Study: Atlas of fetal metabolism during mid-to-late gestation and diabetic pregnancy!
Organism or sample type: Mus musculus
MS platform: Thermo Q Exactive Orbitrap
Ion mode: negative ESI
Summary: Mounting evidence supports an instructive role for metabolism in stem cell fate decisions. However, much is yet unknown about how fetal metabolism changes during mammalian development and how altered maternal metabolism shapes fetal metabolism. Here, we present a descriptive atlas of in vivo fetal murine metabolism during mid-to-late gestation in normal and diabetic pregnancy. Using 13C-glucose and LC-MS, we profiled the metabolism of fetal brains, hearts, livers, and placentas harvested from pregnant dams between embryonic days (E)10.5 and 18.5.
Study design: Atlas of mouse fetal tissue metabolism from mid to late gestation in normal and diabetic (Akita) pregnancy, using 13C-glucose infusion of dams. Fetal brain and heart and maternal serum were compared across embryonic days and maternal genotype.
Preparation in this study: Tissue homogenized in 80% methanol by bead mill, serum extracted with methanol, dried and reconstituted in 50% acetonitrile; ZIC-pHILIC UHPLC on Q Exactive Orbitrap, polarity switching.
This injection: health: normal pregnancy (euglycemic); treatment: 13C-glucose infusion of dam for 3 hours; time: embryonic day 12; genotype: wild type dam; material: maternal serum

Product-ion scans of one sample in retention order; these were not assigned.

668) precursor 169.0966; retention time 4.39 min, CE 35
M/Z;RA
169.0966;100
130.0856;12
125.0954;8
71.0122;7
99.0434;4
90.0335;3
66.0335;2
60.0479;2
65.9969;2
152.9645;2
66.0064;2
68.0126;2
73.0551;2

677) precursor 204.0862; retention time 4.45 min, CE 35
M/Z;RA
60.9916;100
118.0290;8
58.0284;5
142.0855;4
162.0759;3
158.0600;3
204.0868;3

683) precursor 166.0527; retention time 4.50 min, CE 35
M/Z;RA
166.0527;100
79.9557;40
68.9943;5
80.9636;3
122.0705;2
106.9791;1

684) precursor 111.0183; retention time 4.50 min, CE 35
M/Z;RA
111.0184;100
83.0122;3
81.0330;3
65.0182;3

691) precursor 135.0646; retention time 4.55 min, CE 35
M/Z;RA
87.0435;100
92.0238;48
135.0647;15
85.0279;15
69.0330;9
71.0123;6
109.9405;4
55.0174;4

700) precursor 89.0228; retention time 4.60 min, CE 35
M/Z;RA
89.0228;100
71.0123;3
87.0071;2
67.9062;1

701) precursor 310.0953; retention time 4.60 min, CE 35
M/Z;RA
148.0422;100
110.0596;74
190.0530;47
71.0123;19
89.0227;18
122.0597;15
59.0123;15
101.0227;12
85.0278;10
116.0337;9
140.0702;8
130.0859;6
158.0632;5
108.0438;4
74.0230;4
83.0484;4
133.0312;4
126.0540;3

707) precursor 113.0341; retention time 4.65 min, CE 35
M/Z;RA
68.9942;100
85.0278;29
96.0073;14
69.0329;13
85.9765;10
75.0405;9

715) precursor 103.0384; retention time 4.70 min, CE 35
M/Z;RA
59.0236;100
59.0124;64
73.0279;50
103.0383;25

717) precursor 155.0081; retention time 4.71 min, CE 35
M/Z;RA
111.0184;100
112.0218;11

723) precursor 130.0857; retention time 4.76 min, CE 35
M/Z;RA
130.0856;100
130.0428;1
130.1221;1
130.0642;1

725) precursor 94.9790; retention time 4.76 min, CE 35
M/Z;RA
76.9684;100
94.9789;53

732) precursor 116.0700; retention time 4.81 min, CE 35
M/Z;RA
74.0232;100
59.9838;26
116.0700;20
60.9916;17
73.0279;13
72.0438;12
72.9681;5
86.0231;5

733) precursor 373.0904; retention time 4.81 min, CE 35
M/Z;RA
61.9868;100
190.0527;37
110.0595;22
148.0422;9
89.0229;9
140.0698;5
71.0124;5
122.0596;5

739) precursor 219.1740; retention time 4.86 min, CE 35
M/Z;RA
219.1740;100
157.0749;1

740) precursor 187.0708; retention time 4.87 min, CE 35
M/Z;RA
125.0703;100
145.0601;82
127.0495;80
58.0283;32
187.0708;30
169.0603;17
128.0336;16
101.0702;11
143.0808;8
115.0191;7
116.0700;4
125.0949;4
146.0636;3

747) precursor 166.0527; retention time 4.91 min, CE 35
M/Z;RA
166.0527;100
79.9557;37
68.9942;6
80.9635;3

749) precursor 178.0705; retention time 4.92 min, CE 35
M/Z;RA
60.9916;100
61.9868;5
116.0700;5

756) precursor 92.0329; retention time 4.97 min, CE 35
M/Z;RA
92.0328;100
74.0223;4
73.0097;2
90.0173;2
71.0481;1

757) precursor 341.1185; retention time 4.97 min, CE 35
M/Z;RA
61.9868;100
116.0700;30
158.0809;16
96.0801;5

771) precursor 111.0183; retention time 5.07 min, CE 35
M/Z;RA
111.0185;100
83.0123;8

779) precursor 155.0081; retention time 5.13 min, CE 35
M/Z;RA
111.0184;100
112.0218;11

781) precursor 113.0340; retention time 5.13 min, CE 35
M/Z;RA
68.9942;100
113.0341;11
69.0331;10
100.1032;8
66.9967;7
53.9070;7
57.8918;7

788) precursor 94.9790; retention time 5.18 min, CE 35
M/Z;RA
76.9684;100
94.9789;48

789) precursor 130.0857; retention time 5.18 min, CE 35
M/Z;RA
130.0857;100
86.0595;2
112.0387;1
87.0435;1
68.9942;1

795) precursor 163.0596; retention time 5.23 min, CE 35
M/Z;RA
101.0228;100
163.0596;59
113.0228;38
71.0123;35
85.0278;18
83.0122;13
59.0123;9
131.0334;8
73.0279;8
89.0226;6
102.0260;4
97.0278;4
57.0329;3

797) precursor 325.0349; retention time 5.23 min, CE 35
M/Z;RA
124.9897;100

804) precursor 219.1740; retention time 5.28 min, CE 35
M/Z;RA
219.1742;100
219.1396;1
219.2664;1
219.0941;1
219.2185;1
219.1176;1

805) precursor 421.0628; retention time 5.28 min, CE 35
M/Z;RA
199.0362;100
62.9626;16

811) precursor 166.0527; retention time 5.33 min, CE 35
M/Z;RA
166.0526;100
79.9557;35
68.9942;6
80.9635;3

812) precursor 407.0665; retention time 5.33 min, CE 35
M/Z;RA
343.0957;100
199.0361;75
62.9626;61
325.0853;22
80.9731;21
389.0564;18
270.9937;12
207.0220;7
225.0335;5
151.0148;4

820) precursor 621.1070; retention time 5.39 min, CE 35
M/Z;RA
199.0361;100
62.9625;6
421.0600;3

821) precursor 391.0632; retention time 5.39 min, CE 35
M/Z;RA
129.0176;100
199.0362;59
191.0181;14
85.0279;13
62.9626;9
57.0331;7

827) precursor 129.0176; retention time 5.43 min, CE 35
M/Z;RA
67.0173;100
58.9923;95
68.9942;87
57.0331;47
85.0279;28
129.0177;9
83.0119;4
62.9562;3
86.0597;3

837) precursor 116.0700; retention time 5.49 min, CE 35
M/Z;RA
116.0701;100
60.9916;3
73.0279;2
72.9680;1
98.0234;1

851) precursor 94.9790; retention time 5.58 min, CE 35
M/Z;RA
76.9684;100
94.9789;50

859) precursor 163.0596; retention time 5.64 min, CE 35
M/Z;RA
101.0227;100
163.0596;57
113.0228;36
71.0123;31
85.0279;16
83.0122;14
59.0123;11
131.0331;9
73.0280;8
89.0227;6
57.0330;4

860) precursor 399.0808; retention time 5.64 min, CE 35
M/Z;RA
199.0361;100
62.9626;15
80.9729;3

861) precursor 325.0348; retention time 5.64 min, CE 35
M/Z;RA
124.9897;100

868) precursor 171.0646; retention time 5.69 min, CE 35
M/Z;RA
154.9459;100
155.0445;29
58.0283;11
114.0180;10
155.9455;9
150.0168;7
111.0548;7
70.0282;6
131.0448;5
96.0071;5
120.9656;4
129.0542;3
84.0437;3

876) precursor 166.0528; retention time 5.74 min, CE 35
M/Z;RA
166.0527;100
79.9557;35
68.9942;6
80.9635;3

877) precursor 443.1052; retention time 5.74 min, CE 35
M/Z;RA
199.0361;100
62.9626;18
80.9730;4

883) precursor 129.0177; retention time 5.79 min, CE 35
M/Z;RA
88.0388;100
87.0437;9
102.0182;7
70.0284;5
89.0420;3
59.0124;3
85.0644;3

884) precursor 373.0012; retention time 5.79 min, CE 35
M/Z;RA
199.0362;100
62.9626;19
198.9550;5
80.9730;5
129.0177;3

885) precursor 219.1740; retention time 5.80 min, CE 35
M/Z;RA
219.1742;100
219.2189;1
219.2575;1
219.1393;1
219.0984;1

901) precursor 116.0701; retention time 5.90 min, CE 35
M/Z;RA
116.0701;100
60.9916;6
73.0279;4
72.9681;2
98.0230;1
99.9242;1
72.0437;1
72.0155;1
57.0518;1
59.0121;1
74.9326;1
66.0294;1

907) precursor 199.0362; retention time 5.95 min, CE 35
M/Z;RA
199.0361;100
62.9626;97
80.9731;28
128.9952;9

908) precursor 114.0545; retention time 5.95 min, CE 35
M/Z;RA
114.0545;100
71.0123;5
66.0334;2
86.0230;1
112.0390;1
86.9894;1

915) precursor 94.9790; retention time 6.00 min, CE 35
M/Z;RA
76.9684;100
94.9789;49

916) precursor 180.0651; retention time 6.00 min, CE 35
M/Z;RA
163.0385;100
180.0651;93
119.0486;67
72.0075;35
93.0330;24
164.0419;4
74.0231;3

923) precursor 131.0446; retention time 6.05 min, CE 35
M/Z;RA
90.0455;100
90.9700;76
88.0390;62
73.0279;56
115.9196;48
68.9942;42
71.0318;42
78.9441;39

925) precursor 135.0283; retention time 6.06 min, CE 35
M/Z;RA
75.0072;100
135.0282;73
72.9915;14
117.0178;10
90.9698;5
109.9405;5
76.0105;4
89.0228;4
59.0123;3

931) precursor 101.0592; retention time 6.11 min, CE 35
M/Z;RA
101.0591;100
56.9943;89
60.9915;49
73.0278;6
99.0411;5
57.0332;3

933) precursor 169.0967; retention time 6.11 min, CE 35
M/Z;RA
169.0966;100
125.0959;13
125.0593;7
71.0125;6
82.0281;4
79.0436;4
56.9739;4
110.1500;4

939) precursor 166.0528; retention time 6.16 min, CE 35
M/Z;RA
166.0527;100
79.9557;39
68.9942;7
80.9636;3

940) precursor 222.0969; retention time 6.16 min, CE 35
M/Z;RA
60.9916;100
101.0228;36
73.0279;36
71.0123;12
130.0493;11
59.9838;10
59.0124;10
57.0330;9
83.0123;5
87.0071;5

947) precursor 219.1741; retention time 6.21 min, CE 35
M/Z;RA
219.1742;100
60.9916;4
99.0434;1

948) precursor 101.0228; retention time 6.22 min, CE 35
M/Z;RA
56.9943;100
60.9916;53
99.0411;6

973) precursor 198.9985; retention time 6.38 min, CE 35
M/Z;RA
128.9952;100
68.9941;30
62.9626;28
58.9924;20
146.9861;15
80.9731;8

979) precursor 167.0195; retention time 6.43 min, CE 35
M/Z;RA
167.0194;100
124.0136;57
96.0186;9
68.9942;6
69.0078;3
142.0242;2

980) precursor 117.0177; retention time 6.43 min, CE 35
M/Z;RA
60.9916;100
73.0279;70
72.9681;38
117.0176;17
99.9237;12
59.0124;8
74.0232;8
74.9921;8
106.8676;7

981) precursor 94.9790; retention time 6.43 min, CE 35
M/Z;RA
76.9684;100
94.9790;47

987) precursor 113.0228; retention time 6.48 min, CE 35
M/Z;RA
71.0123;100
71.0486;18
68.9943;12
59.0123;5
65.9187;4
72.0439;4

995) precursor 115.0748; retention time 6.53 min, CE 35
M/Z;RA
71.0123;100
115.0750;60
71.0487;17
68.9941;13

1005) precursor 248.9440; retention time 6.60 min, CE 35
M/Z;RA
167.0194;100
80.9152;8
124.0136;7

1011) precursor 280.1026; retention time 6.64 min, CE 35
M/Z;RA
160.0599;100
118.0493;87
72.0075;54
116.0337;35
98.0595;18
128.0336;15
84.0438;14
101.0227;9
128.0699;8
89.0228;6
112.0388;6
96.0438;6
71.0122;5
86.0231;5
116.0699;5
66.0333;5
110.0594;5
74.0231;5

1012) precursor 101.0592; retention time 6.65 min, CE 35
M/Z;RA
101.0591;100
56.9943;59
60.9916;31
73.0279;4
71.0121;3
83.0124;2
57.0331;2
59.0122;2

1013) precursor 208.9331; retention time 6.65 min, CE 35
M/Z;RA
87.0072;100
80.9153;65
154.9458;50
172.9560;46
173.0917;45
92.9264;40
57.0331;23
72.9914;23
75.0072;19
78.9174;18
129.0176;17
179.1980;14
101.0226;14
91.0232;13
118.1580;12

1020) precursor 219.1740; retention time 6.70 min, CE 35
M/Z;RA
219.1742;100
80.9152;6
78.9174;2
181.0703;1
137.0345;1

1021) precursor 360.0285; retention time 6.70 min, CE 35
M/Z;RA
160.0599;100
78.9172;67
118.0493;17
116.0337;17
72.0075;16
128.0336;9
98.0595;8
89.0228;4
84.0439;4
116.0700;3
112.0387;3

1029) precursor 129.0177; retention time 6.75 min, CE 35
M/Z;RA
85.0279;100
67.0174;80
58.9923;65
68.9942;56
57.0331;34
68.0490;26
129.0174;15
73.0279;9
92.9261;4
83.0122;4
71.0121;3

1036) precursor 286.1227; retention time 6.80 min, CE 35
M/Z;RA
162.0667;100
130.0493;91
72.0075;52
118.0405;36
68.0490;20
100.0662;16
131.0437;15
88.0388;13
118.0492;11
110.0595;11
61.0190;9
87.0540;9
232.9236;8
131.0800;8
92.0329;7
87.0266;6
116.0521;6
100.0573;6

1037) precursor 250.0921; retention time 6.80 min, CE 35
M/Z;RA
130.0493;100
68.0490;72
88.0388;21
110.0595;20
73.0279;10
59.0124;9
71.0123;5
92.0490;5
89.0229;5
109.0278;5
66.0334;3

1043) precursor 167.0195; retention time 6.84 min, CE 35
M/Z;RA
167.0194;100
124.0136;60
96.0186;10
68.9941;4
69.0078;3
97.0026;2
132.8663;2
